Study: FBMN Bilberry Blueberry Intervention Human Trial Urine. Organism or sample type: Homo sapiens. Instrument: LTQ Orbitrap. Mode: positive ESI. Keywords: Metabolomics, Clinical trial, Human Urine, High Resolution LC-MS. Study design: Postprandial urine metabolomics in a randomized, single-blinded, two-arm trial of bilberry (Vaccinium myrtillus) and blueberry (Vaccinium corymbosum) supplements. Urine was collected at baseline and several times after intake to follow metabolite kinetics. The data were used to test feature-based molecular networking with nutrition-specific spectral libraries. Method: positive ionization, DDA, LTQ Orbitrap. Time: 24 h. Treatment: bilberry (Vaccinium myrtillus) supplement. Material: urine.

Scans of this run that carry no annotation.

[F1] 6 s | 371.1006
129.1170 (7%)
143.0206 (8%)
192.8745 (8%)
192.9497 (9%)
193.0655 (8%)
262.7465 (7%)
341.3621 (14%)
341.4055 (10%)
343.1758 (7%)
355.0689 (100%)

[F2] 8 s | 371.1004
129.1307 (8%)
143.0127 (8%)
173.0459 (9%)
192.8566 (7%)
193.0495 (9%)
262.7469 (8%)
341.3283 (23%)
343.1795 (9%)
353.1543 (13%)
355.0690 (100%)

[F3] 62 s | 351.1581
143.0238 (7%)
154.0491 (8%)
158.9120 (8%)
171.0643 (14%)
186.0215 (19%)
192.9293 (6%)
252.9710 (12%)
261.0368 (9%)
307.0410 (100%)
341.3364 (18%)

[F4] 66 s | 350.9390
158.9119 (53%)
192.8277 (5%)
192.9032 (6%)
215.0157 (7%)
230.9894 (29%)
252.9715 (100%)
307.0417 (9%)
341.3562 (8%)
341.3959 (9%)
343.1676 (5%)

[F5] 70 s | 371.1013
129.1139 (8%)
129.1651 (6%)
192.8611 (11%)
192.9074 (7%)
192.9350 (7%)
262.7393 (8%)
341.2707 (6%)
341.3792 (26%)
343.1662 (7%)
355.0689 (100%)

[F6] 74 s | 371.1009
129.1020 (9%)
143.0185 (7%)
192.8072 (7%)
192.8429 (9%)
192.8932 (9%)
192.9576 (8%)
262.7453 (7%)
341.3575 (23%)
343.1779 (8%)
355.0688 (100%)

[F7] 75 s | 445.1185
129.1189 (13%)
129.1639 (16%)
143.0200 (20%)
192.8068 (13%)
192.8268 (13%)
192.8616 (15%)
192.9550 (14%)
192.9789 (15%)
341.3723 (58%)
429.0872 (100%)

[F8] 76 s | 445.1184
129.1399 (14%)
192.8888 (14%)
192.9191 (11%)
192.9451 (11%)
192.9650 (14%)
193.0577 (13%)
341.0167 (16%)
341.3501 (46%)
343.1779 (12%)
429.0870 (100%)

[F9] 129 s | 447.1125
143.0291 (11%)
192.9520 (10%)
192.9716 (10%)
193.0514 (16%)
193.1642 (10%)
253.0708 (25%)
262.7363 (10%)
271.0809 (100%)
341.3058 (31%)
431.0840 (19%)

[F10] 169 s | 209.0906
54.0625 (20%)
54.0648 (30%)
54.0741 (38%)
54.0761 (39%)
54.0808 (13%)
54.0834 (20%)
70.9213 (14%)
163.0861 (100%)
192.9596 (18%)
193.0539 (15%)

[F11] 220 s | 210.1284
54.0849 (1%)
191.0889 (26%)
192.0953 (100%)
193.1015 (47%)

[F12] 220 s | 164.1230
54.0775 (3%)
54.0802 (3%)
122.0897 (4%)
133.0835 (8%)
134.0905 (7%)
136.1056 (74%)
137.1119 (100%)
143.0367 (3%)
145.0837 (10%)
146.0900 (14%)

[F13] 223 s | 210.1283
191.0890 (27%)
192.0952 (100%)
193.1015 (48%)

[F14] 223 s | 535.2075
191.0890 (8%)
192.0952 (26%)
193.0277 (2%)
193.0556 (2%)
193.1011 (11%)
193.1447 (2%)
209.1223 (3%)
210.1280 (100%)
341.3160 (6%)
467.1108 (4%)

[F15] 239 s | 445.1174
143.0243 (15%)
192.9603 (12%)
192.9767 (12%)
193.0104 (12%)
193.0925 (11%)
193.1731 (13%)
262.7476 (11%)
341.3478 (44%)
343.1800 (11%)
429.0882 (100%)

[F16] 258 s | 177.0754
54.0784 (5%)
54.0815 (4%)
54.0853 (4%)
120.1196 (4%)
131.0338 (3%)
135.0198 (4%)
145.0280 (100%)
149.0593 (6%)
162.0309 (6%)
163.0386 (9%)

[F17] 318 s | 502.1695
173.0729 (9%)
192.9759 (10%)
193.0903 (11%)
262.7502 (9%)
326.1385 (100%)
341.3762 (33%)
343.1839 (10%)
353.2085 (16%)
467.1099 (18%)
480.7540 (24%)

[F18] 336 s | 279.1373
134.0961 (6%)
191.1176 (3%)
192.1014 (100%)
193.0641 (2%)
193.1313 (2%)
219.1121 (2%)
233.1282 (4%)
237.1226 (5%)
251.1384 (35%)
261.1227 (19%)

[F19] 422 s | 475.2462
164.0370 (8%)
169.1220 (8%)
192.9151 (5%)
253.1430 (100%)
262.7486 (5%)
298.2007 (40%)
314.2323 (14%)
341.3628 (14%)
346.2044 (9%)
467.1048 (8%)

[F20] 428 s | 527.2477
143.0361 (11%)
192.9685 (11%)
193.0116 (10%)
193.0956 (14%)
193.1243 (15%)
333.2055 (18%)
341.3018 (41%)
343.1929 (12%)
351.2148 (100%)
467.1235 (24%)

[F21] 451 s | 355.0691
143.0267 (16%)
192.9574 (12%)
192.9769 (15%)
193.0014 (11%)
193.0316 (11%)
193.1246 (13%)
266.9984 (33%)
285.0091 (100%)
341.2815 (45%)
343.1875 (16%)

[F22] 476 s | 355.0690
192.9910 (12%)
193.0609 (14%)
193.0919 (14%)
193.1779 (13%)
193.2104 (13%)
262.7437 (13%)
266.9991 (37%)
285.0089 (100%)
341.3528 (41%)
343.1770 (16%)

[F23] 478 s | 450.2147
179.1430 (18%)
192.9687 (13%)
193.0455 (19%)
193.1437 (15%)
257.1567 (62%)
262.7547 (14%)
274.1829 (100%)
341.3690 (50%)
343.1890 (14%)
433.1894 (12%)

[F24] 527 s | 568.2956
192.8821 (7%)
192.9240 (5%)
192.9658 (7%)
231.1225 (5%)
262.7403 (6%)
341.3618 (20%)
343.1702 (6%)
347.1693 (100%)
467.0925 (11%)
551.2689 (25%)

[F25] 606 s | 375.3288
143.0157 (4%)
173.0474 (4%)
193.0154 (5%)
193.1127 (3%)
193.1359 (4%)
193.2130 (3%)
211.2048 (24%)
313.2365 (100%)
341.4044 (13%)
353.1593 (6%)

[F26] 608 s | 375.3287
143.0271 (4%)
193.0033 (4%)
193.1626 (5%)
193.1817 (4%)
211.2052 (24%)
313.2367 (100%)
341.2694 (3%)
341.3687 (8%)
341.4098 (10%)
343.1807 (4%)

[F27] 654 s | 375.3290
193.0064 (12%)
193.0316 (12%)
193.0480 (13%)
193.1097 (12%)
193.1915 (15%)
211.2039 (18%)
262.7403 (11%)
313.2365 (100%)
341.4016 (37%)
343.1694 (12%)

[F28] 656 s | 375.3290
143.0308 (15%)
193.0802 (14%)
193.1221 (12%)
193.1805 (12%)
211.2052 (23%)
313.2369 (100%)
319.1283 (11%)
319.3052 (12%)
341.3930 (26%)
343.1653 (13%)

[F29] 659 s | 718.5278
193.0147 (9%)
193.0548 (9%)
193.1748 (8%)
262.7428 (9%)
341.3899 (33%)
343.1705 (11%)
467.0956 (17%)
572.1087 (17%)
672.6132 (19%)
701.5026 (100%)

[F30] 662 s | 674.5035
193.0428 (7%)
243.2311 (5%)
341.3797 (16%)
343.1714 (6%)
353.1708 (10%)
467.0940 (11%)
480.7059 (15%)
503.3040 (7%)
657.4770 (100%)
672.6105 (11%)

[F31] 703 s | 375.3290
190.9758 (25%)
190.9906 (28%)
192.9999 (14%)
193.0359 (15%)
193.0968 (13%)
193.1213 (11%)
193.1758 (14%)
211.2048 (25%)
313.2368 (100%)
343.1757 (13%)

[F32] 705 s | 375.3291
120.0949 (16%)
192.9236 (16%)
192.9744 (17%)
193.0735 (19%)
193.1500 (19%)
211.2060 (22%)
262.7443 (18%)
313.2365 (100%)
341.4048 (60%)
343.1750 (19%)

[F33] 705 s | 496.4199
129.1442 (9%)
192.9128 (12%)
192.9969 (10%)
193.1075 (15%)
193.1852 (10%)
262.7437 (10%)
270.2344 (9%)
341.3926 (35%)
467.0976 (18%)
479.3925 (100%)
